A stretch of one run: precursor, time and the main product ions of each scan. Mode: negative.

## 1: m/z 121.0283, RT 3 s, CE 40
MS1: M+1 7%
64.8181 17 / 70.9294 19 / 121.0287 100

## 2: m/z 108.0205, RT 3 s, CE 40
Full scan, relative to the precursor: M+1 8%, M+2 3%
56.5967 33 / 108.0216 100

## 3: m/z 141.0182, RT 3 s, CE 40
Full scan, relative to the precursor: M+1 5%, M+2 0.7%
88.9703 99 / 133.8660 100 / 135.9207 94

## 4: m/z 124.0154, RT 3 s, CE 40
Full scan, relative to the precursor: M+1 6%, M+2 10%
52.9301 86 / 58.5216 87 / 71.2283 100

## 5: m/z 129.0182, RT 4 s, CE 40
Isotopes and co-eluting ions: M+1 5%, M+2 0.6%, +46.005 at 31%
62.1384 66 / 62.3476 100 / 67.5602 70 / 110.3551 76

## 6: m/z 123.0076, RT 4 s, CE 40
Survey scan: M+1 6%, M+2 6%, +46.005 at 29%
53.9627 92 / 59.4832 89 / 61.2799 84 / 75.7568 81 / 99.3783 100
115.2161 87 / 116.5219 97

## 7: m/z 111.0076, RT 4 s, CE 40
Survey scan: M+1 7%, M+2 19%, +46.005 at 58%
65.5366 96 / 101.3242 100

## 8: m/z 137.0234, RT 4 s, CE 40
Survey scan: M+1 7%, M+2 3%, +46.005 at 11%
80.6046 91 / 112.6296 100

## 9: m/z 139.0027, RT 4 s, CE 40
57.3706 88 / 61.8592 94 / 62.3466 100 / 78.1097 89 / 136.2153 82

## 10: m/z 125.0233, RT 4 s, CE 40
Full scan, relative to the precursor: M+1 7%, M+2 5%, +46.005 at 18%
53.5935 90 / 117.8405 100

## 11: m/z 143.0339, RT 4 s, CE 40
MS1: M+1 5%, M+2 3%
59.0838 66 / 59.1682 88 / 62.3551 72 / 66.8353 77 / 70.7040 91
72.2554 71 / 76.4160 65 / 91.9574 70 / 106.3282 100 / 128.8852 68

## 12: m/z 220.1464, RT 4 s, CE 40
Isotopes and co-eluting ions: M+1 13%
148.0525 6 / 190.8646 2 / 196.8423 3 / 205.1228 29 / 220.1462 100

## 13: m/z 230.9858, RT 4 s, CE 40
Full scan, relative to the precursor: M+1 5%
65.0350 14 / 72.9323 15 / 136.9632 17 / 230.9857 100

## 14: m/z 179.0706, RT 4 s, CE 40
59.0131 19 / 87.0083 18 / 107.0611 15 / 135.0448 15 / 161.0464 24
179.0728 100

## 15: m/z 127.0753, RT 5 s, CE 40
60.5586 65 / 62.3632 100 / 102.0897 68

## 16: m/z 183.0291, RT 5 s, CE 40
139.0772 40 / 139.1126 48 / 168.0073 55 / 183.0310 100

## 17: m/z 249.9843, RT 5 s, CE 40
60.4301 10 / 62.3794 18 / 81.1853 12 / 87.5404 13 / 98.8824 11
217.3253 100

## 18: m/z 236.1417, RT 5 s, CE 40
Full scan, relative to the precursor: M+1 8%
55.2234 19 / 62.3766 26 / 67.5394 21 / 83.8594 20 / 95.1006 21
152.6701 18 / 217.5040 51 / 217.5310 100 / 236.1440 73

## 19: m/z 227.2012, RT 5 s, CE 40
62.4119 25 / 63.2102 21 / 75.2313 18 / 91.1307 20 / 192.3402 21
201.3928 25 / 221.5117 38 / 221.5363 44 / 227.2016 100

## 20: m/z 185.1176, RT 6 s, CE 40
68.9946 17 / 75.9497 17 / 96.9921 19 / 120.1182 15 / 123.0811 23
136.0518 15 / 185.1185 100

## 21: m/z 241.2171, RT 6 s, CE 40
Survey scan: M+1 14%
54.3740 20 / 65.7309 20 / 80.0850 24 / 80.5216 20 / 122.8247 23
218.0860 21 / 220.4558 100 / 241.2203 65

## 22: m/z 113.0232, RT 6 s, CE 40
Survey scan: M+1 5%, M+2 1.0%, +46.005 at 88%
62.1714 100 / 66.8005 94 / 90.9841 88 / 93.3402 93

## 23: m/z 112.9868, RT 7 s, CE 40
56.8403 89 / 81.3331 92 / 87.9130 100 / 96.2862 94

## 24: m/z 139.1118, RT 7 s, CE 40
52.1421 76 / 53.6707 93 / 62.3494 100 / 68.4272 76 / 103.0973 80
128.5276 84

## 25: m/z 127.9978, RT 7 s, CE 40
66.5629 100 / 87.3200 90 / 96.4318 86 / 104.3012 100

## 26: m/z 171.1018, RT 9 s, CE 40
95.0135 24 / 109.0657 43 / 111.0083 40 / 171.1040 100

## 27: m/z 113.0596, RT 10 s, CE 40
53.2885 100 / 79.0595 99 / 93.5364 99

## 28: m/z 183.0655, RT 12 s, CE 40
50.9976 82 / 139.0765 100 / 168.0076 100 / 183.0668 94

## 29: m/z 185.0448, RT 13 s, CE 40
72.0099 96 / 120.0010 100

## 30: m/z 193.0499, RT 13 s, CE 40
63.9614 92 / 65.9536 89 / 189.0330 100

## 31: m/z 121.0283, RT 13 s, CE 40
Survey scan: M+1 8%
62.3451 25 / 62.4754 24 / 62.9456 21 / 112.5415 26 / 121.0297 100

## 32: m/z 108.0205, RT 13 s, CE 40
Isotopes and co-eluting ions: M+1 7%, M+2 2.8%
57.0043 28 / 69.9556 26 / 77.9496 27 / 108.0214 100

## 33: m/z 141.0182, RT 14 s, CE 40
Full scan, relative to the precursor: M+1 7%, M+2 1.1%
65.0537 91 / 67.0303 86 / 67.0881 93 / 81.0521 99 / 87.0075 89
88.0240 95 / 107.0898 100 / 108.8904 94 / 137.0413 100 / 138.0055 84

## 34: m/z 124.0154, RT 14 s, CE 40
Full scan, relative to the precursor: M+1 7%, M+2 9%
50.0276 78 / 62.3569 92 / 65.5363 67 / 90.6410 78 / 102.5752 71
113.9494 91 / 115.6839 100

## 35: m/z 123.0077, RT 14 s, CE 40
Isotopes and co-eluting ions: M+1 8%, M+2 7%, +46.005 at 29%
55.3654 92 / 59.1573 100 / 60.6059 91

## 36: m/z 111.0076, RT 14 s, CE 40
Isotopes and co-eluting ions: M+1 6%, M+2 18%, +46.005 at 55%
62.3494 98 / 67.3129 93 / 71.2515 100 / 100.1805 85

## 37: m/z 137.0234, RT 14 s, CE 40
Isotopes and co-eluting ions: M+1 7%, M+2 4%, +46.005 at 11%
53.6488 84 / 62.3494 100 / 63.6640 81

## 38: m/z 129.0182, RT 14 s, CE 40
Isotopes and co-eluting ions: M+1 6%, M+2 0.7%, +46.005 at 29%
57.8765 90 / 60.2771 87 / 62.3477 93 / 65.8088 92 / 90.2607 100

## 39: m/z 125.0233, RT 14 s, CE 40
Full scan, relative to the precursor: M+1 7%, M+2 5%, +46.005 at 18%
55.4255 89 / 97.0921 100

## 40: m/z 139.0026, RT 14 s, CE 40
51.7452 87 / 78.0554 89 / 103.5223 100

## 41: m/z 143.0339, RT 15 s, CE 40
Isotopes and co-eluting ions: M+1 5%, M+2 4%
62.3563 100 / 82.0196 68

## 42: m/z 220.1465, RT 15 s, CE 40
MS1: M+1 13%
62.4092 100 / 63.9520 68 / 102.2802 85 / 175.9742 96 / 187.7841 89

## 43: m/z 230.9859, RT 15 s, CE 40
63.6472 31 / 66.3925 30 / 99.0559 35 / 175.7452 32 / 220.3576 100
220.3843 74

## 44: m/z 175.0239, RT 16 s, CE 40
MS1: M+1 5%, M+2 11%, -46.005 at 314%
55.0688 31 / 71.0133 46 / 72.9923 51 / 73.0288 47 / 87.0084 100
114.0181 33 / 115.0037 62 / 175.0261 85

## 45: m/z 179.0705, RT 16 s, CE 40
59.0129 27 / 87.0083 47 / 123.0446 20 / 151.0763 31 / 161.0463 27
179.0727 100

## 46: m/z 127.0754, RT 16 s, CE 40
53.8821 98 / 62.3616 98 / 79.0046 92 / 98.8129 98 / 124.3805 100

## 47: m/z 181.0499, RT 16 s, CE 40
62.9126 28 / 123.9255 30 / 129.1128 27 / 139.0770 49 / 151.0047 63
155.1593 26 / 166.0137 38 / 166.0282 100 / 181.0520 60

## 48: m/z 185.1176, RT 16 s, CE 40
52.5918 20 / 55.2689 19 / 59.2921 20 / 98.8845 20 / 124.5113 24
137.2489 20 / 147.7002 22 / 160.9544 20 / 178.5531 23 / 185.1154 100

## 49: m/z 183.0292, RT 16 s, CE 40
50.0328 41 / 79.0428 42 / 183.0299 100

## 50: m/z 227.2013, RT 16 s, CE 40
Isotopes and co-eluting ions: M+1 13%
51.4526 13 / 51.5304 13 / 62.3763 12 / 62.3796 17 / 64.8814 13
81.1099 13 / 136.6622 13 / 217.3638 100 / 227.2049 58

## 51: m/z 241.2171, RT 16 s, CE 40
101.1190 31 / 128.1403 27 / 185.9226 27 / 215.0775 29 / 232.2554 28
241.2208 100

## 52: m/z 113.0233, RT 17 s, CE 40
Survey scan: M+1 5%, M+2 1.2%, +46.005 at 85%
58.1074 100 / 61.5031 92 / 75.2552 98

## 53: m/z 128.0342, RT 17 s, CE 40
58.8799 70 / 62.3770 100 / 76.5755 82

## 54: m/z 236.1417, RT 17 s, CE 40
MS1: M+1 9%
74.9248 21 / 137.9129 18 / 221.1207 22 / 236.1406 100

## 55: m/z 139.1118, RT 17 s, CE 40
62.3498 100 / 107.4924 96

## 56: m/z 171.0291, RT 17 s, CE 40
53.0369 51 / 171.0309 100

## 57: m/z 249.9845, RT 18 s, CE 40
70.8973 31 / 78.4471 29 / 79.0461 34 / 79.2610 29 / 84.5627 29
114.9339 30 / 220.3732 100

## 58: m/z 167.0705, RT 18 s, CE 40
55.9177 16 / 60.0215 13 / 95.0135 17 / 123.0077 18 / 123.0448 25
123.0818 26 / 152.0118 39 / 167.0709 100

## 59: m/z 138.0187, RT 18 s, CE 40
54.6701 100 / 55.4797 79 / 60.0872 80 / 73.3136 81 / 82.8385 83
93.4112 92

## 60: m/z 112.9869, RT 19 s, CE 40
62.3602 100 / 78.4332 62 / 79.4653 59 / 82.6648 71 / 84.4728 58

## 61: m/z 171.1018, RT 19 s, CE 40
112.9879 21 / 171.1021 100

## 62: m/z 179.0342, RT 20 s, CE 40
59.0129 40 / 87.0079 69 / 107.0768 38 / 135.0456 46 / 151.0769 43
161.0454 43 / 164.0487 44 / 179.0359 100

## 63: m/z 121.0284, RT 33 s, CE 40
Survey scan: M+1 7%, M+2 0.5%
62.3467 6 / 63.9697 6 / 66.7671 6 / 121.0285 100

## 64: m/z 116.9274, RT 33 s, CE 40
62.3790 8 / 80.5905 6 / 99.9255 27 / 116.9273 100

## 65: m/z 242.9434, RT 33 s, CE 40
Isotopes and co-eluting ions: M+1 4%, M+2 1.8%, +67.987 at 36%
118.9650 16 / 146.9601 70 / 174.9552 100 / 196.9698 2

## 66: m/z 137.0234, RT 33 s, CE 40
62.3970 100 / 128.3240 55

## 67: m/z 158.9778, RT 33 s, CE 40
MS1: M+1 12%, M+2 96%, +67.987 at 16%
70.9977 4 / 73.0290 2 / 86.9927 10 / 99.0087 2 / 102.9876 37
111.0087 2 / 114.9877 8 / 129.0183 3 / 130.9826 100 / 158.9773 7

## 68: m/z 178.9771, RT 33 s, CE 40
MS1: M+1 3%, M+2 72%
90.9231 2 / 90.9969 41 / 108.0204 2 / 122.9580 8 / 134.9133 2
134.9869 100 / 136.0154 2 / 150.9531 27 / 164.0105 2 / 178.9772 34

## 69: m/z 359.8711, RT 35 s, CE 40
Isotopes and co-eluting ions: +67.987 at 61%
58.1814 31 / 62.3567 52 / 65.2130 35 / 69.7569 27 / 98.1047 32
220.7043 59 / 220.7302 100 / 291.8866 63 / 300.9873 48

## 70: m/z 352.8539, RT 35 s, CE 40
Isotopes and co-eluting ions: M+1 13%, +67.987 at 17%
102.9481 51 / 146.9390 62 / 147.8241 23 / 193.9872 23 / 217.1310 100
217.1578 81 / 300.9768 36 / 301.0082 29

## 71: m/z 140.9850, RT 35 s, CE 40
62.3805 100 / 63.7580 79 / 71.0870 77 / 81.7664 76 / 90.0336 85
92.6182 82

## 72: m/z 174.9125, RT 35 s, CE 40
118.9651 29 / 146.9602 100 / 160.9760 2

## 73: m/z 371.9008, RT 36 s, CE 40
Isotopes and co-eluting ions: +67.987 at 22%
60.1356 22 / 72.1319 22 / 82.7651 20 / 92.7429 20 / 99.8134 21
149.2990 20 / 158.4099 22 / 189.2136 23 / 221.3671 100 / 300.9879 26

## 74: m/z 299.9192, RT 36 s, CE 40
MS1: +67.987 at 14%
178.0985 40 / 187.9427 100 / 231.9323 95

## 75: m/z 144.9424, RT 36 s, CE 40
60.1495 71 / 62.3990 100 / 62.7953 68 / 69.3294 86 / 74.4930 80
95.5136 80 / 119.5060 88

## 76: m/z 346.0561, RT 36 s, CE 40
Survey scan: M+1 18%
78.9584 85 / 89.0218 28 / 288.0108 31 / 300.9737 38 / 301.0073 49
346.0602 100

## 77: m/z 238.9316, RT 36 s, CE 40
102.9568 26 / 133.8528 8 / 137.0243 17 / 148.9210 12 / 158.9256 9
165.0549 8 / 180.1364 8 / 210.8984 29 / 215.2575 100

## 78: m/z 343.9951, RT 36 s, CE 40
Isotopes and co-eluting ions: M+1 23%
161.0066 29 / 162.1825 32 / 215.2129 64 / 215.2589 100 / 300.0055 33
343.9979 60

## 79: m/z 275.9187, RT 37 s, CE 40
74.0028 6 / 157.0734 6 / 178.0450 6 / 181.8987 23 / 185.8861 9
202.8877 7 / 214.1497 100 / 229.8766 10 / 254.9540 7

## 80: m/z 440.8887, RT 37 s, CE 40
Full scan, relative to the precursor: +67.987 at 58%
80.0332 26 / 84.0127 31 / 174.9580 40 / 214.0992 41 / 214.1302 46
214.1514 100 / 214.1961 28 / 300.9819 50 / 304.9147 59

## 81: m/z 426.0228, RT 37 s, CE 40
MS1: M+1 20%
78.9584 100 / 112.8784 38 / 118.9086 35 / 300.9694 49

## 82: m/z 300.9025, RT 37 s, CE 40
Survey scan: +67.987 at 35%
136.9324 16 / 164.9291 34 / 166.2018 12 / 217.2778 100

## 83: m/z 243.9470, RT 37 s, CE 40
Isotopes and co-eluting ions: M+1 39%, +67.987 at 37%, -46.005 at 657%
147.9638 60 / 175.9602 87 / 217.2668 100

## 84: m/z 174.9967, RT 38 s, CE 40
118.9651 30 / 146.9314 1 / 146.9602 100 / 160.9760 2

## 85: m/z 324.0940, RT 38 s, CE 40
87.0083 20 / 89.0442 18 / 188.0654 18 / 206.0876 19 / 219.2259 100
300.9809 31 / 303.6936 17

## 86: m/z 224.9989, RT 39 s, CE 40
87.9945 46 / 89.0237 100 / 217.8293 79

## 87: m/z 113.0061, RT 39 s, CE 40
68.9953 100 / 69.0510 76 / 69.4457 68 / 102.1537 66 / 107.0590 74

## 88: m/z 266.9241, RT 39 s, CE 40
51.5341 14 / 62.3748 19 / 62.8734 13 / 65.4710 14 / 90.7385 14
98.3131 15 / 142.0895 13 / 217.5382 100 / 220.8482 19

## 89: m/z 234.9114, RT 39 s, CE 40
134.8656 14 / 138.9288 11 / 166.9260 17 / 216.0798 100

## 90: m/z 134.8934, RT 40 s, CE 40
51.5666 41 / 51.9476 54 / 52.8339 48 / 57.2340 56 / 58.9165 49
62.3831 100 / 64.2980 60 / 72.5782 58 / 85.4410 57 / 95.3090 52

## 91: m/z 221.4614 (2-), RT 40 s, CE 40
62.3592 16 / 92.9952 15 / 103.9199 28 / 158.9238 13 / 174.9176 60
190.9993 16 / 192.9283 100 / 203.8340 14 / 206.0240 50 / 300.9976 20

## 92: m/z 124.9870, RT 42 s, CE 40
61.5268 50 / 62.3884 100 / 62.3916 88 / 67.9953 53 / 69.4481 56
78.2075 54 / 98.8909 56

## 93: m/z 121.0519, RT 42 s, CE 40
63.2598 100 / 110.5995 74

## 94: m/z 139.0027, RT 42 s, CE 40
51.1303 79 / 57.8439 77 / 62.3550 100 / 78.5093 82 / 85.4737 77
94.8724 86 / 121.5085 87 / 125.2911 77 / 126.3420 94 / 126.3522 76

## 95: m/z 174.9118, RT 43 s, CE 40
102.9702 1 / 118.9651 30 / 146.9602 100 / 160.9761 1

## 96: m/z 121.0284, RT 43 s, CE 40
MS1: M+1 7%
62.3440 5 / 72.2646 5 / 78.0880 5 / 84.3221 4 / 103.4814 5
104.4847 4 / 121.0284 100

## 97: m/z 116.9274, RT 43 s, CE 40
50.4343 8 / 62.3946 10 / 81.0008 8 / 99.9253 21 / 116.9275 100

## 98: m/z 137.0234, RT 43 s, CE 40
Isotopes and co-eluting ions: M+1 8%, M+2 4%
56.6646 77 / 57.0105 88 / 59.7379 68 / 60.8871 96 / 62.3566 100
68.7793 86 / 70.6851 100 / 115.4831 88

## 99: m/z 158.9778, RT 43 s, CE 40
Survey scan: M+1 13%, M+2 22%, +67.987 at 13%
70.9978 5 / 73.0289 2 / 86.9926 13 / 97.0655 1 / 99.0088 2
102.9875 28 / 114.9876 9 / 130.9589 1 / 130.9826 100 / 158.9776 6

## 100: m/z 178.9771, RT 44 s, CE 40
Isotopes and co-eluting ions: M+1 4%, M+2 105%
59.0129 2 / 90.9970 40 / 122.9582 5 / 134.9870 100 / 136.0168 2
150.8839 2 / 150.9534 15 / 161.0467 3 / 164.0121 2 / 178.9773 33

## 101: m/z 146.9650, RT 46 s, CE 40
62.4121 100 / 79.2546 51 / 93.6845 53 / 114.7818 56 / 127.9598 54

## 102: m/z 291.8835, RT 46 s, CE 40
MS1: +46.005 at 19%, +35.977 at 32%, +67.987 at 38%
62.4071 12 / 71.1990 8 / 73.2912 8 / 89.3364 8 / 94.5182 7
102.6180 7 / 214.8658 100 / 244.6080 8 / 263.8732 15 / 283.5701 8

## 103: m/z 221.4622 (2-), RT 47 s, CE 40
94.0137 11 / 158.9241 15 / 174.9174 50 / 176.9347 12 / 190.9993 21
192.9284 100 / 202.8902 12 / 202.9143 13 / 206.0235 24 / 266.0181 11

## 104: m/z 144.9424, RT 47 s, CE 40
60.7868 68 / 62.3984 100 / 87.1879 66 / 88.4010 64 / 90.7801 57
96.6489 64 / 118.2662 68

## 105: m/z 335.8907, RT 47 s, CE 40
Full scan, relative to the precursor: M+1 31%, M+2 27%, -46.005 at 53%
50.0390 32 / 59.0526 33 / 59.9919 33 / 158.8389 38 / 216.8131 34
243.8812 64 / 261.8934 100 / 301.0021 53

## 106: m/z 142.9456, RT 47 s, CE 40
62.3648 100 / 66.1462 92 / 112.9365 90

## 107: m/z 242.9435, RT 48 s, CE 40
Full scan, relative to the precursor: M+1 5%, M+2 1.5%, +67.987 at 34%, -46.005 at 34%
108.8849 2 / 116.0791 2 / 118.9651 18 / 146.9601 70 / 167.8104 2
174.9553 100

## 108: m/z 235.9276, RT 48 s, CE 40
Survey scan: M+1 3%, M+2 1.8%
53.0379 14 / 62.3749 23 / 103.9201 30 / 150.4774 13 / 195.4461 14
217.7489 100

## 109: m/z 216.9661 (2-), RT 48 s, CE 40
62.3998 13 / 87.0079 17 / 96.9597 16 / 118.9656 12 / 146.9618 37
148.9500 24 / 215.2354 26 / 215.2611 100 / 300.9846 31 / 401.0712 12

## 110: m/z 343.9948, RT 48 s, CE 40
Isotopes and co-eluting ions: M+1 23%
87.0332 48 / 215.2083 55 / 215.2452 100 / 292.1594 49 / 300.9887 69

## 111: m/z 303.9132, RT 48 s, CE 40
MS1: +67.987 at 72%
56.5566 10 / 62.3912 20 / 75.4409 12 / 149.3740 10 / 172.2869 10
175.6606 11 / 176.5571 11 / 209.0937 12 / 215.8987 100 / 300.9976 36

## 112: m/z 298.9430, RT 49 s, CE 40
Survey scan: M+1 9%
79.9572 14 / 94.9248 12 / 206.0186 11 / 219.2705 55 / 242.0698 12
252.8985 18 / 298.9421 100

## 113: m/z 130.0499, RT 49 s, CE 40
51.4268 63 / 56.7080 66 / 62.3771 100 / 75.6600 82 / 92.0262 70
127.1688 84

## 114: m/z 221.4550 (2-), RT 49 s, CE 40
56.3188 12 / 142.4972 11 / 158.9237 12 / 174.9181 56 / 190.9995 13
192.9281 100 / 202.9148 13 / 206.0240 28 / 300.9913 15 / 438.5178 11

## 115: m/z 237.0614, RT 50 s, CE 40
103.9198 67 / 152.9968 49 / 219.2677 100

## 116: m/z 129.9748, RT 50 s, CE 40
54.6910 88 / 55.2871 78 / 58.3541 100 / 62.3822 97 / 93.3252 99
106.0072 87 / 119.0340 90

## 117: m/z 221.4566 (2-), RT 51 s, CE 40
92.9955 14 / 129.9819 12 / 158.9230 17 / 174.9208 42 / 176.9346 23
192.9285 100 / 202.9148 18 / 206.0251 34 / 217.9583 13 / 404.9963 13

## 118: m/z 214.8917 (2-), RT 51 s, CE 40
62.3812 19 / 126.9127 60 / 142.9075 43 / 170.9009 79 / 194.4397 21
199.9330 16 / 204.3677 18 / 216.7201 100 / 239.3824 16 / 300.9927 35

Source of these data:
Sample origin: Triticum aestivum
Acquired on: Thermo Q Exactive HF-X Orbitrap
Method: negative polarity, C18
Extract: 80% methanol
Strain: Zhengmai 7698
Material: grain
Run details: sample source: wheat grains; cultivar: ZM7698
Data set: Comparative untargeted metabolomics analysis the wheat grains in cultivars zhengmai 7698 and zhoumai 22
